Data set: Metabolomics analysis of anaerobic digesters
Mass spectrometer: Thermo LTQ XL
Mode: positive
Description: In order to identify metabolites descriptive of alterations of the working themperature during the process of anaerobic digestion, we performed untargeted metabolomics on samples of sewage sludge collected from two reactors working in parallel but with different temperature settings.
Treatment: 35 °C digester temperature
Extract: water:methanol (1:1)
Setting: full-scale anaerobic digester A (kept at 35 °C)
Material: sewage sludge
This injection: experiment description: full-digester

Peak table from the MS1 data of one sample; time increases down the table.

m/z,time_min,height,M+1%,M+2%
364.091,6.23,1.4e4,-,-
164.106,6.23,1.3e4,-,-
355.245,6.23,9.8e3,-,-
74.096,6.25,1.3e5,-,-
268.098,6.25,1.9e4,-,-
140.001,6.25,1.7e4,-,-
105.042,6.25,1.5e4,-,-
286.128,6.25,9.1e3,-,-
513.203,6.26,1.9e4,-,-
326.067,6.26,1.6e4,-,-
222.097,6.26,8.3e3,-,-
182.948,6.28,2.3e4,-,-
407.167,6.29,1.1e4,-,-
284.222,6.29,9.1e3,-,-
258.181,6.29,8.8e3,-,-
344.315,6.29,8.5e3,-,-
166.974,6.31,1.3e4,-,-
325.073,6.32,1.4e4,-,-
98.918,6.32,9.5e3,-,-
198.922,6.32,9.0e3,-,-
96.921,6.34,1.6e4,-,-
288.117,6.35,1.3e4,-,-
205.874,6.35,9.4e3,-,-
131.081,6.37,9.3e3,-,-
200.023,6.38,8.2e3,-,-
60.044,6.40,2.5e5,-,-
113.070,6.40,1.8e4,-,-
408.332,6.40,1.7e4,-,-
294.154,6.40,9.5e3,-,-
370.331,6.40,9.0e3,-,-
195.087,6.40,8.7e3,-,-
165.109,6.41,4.1e4,-,-
112.895,6.41,1.9e4,-,-
372.347,6.41,1.2e4,-,-
309.098,6.41,8.2e3,-,-
80.948,6.43,8.9e3,-,-
111.066,6.44,1.6e4,-,-
136.940,6.44,9.5e3,-,-
432.280,6.46,1.1e5,21,-
287.116,6.46,1.1e5,-,-
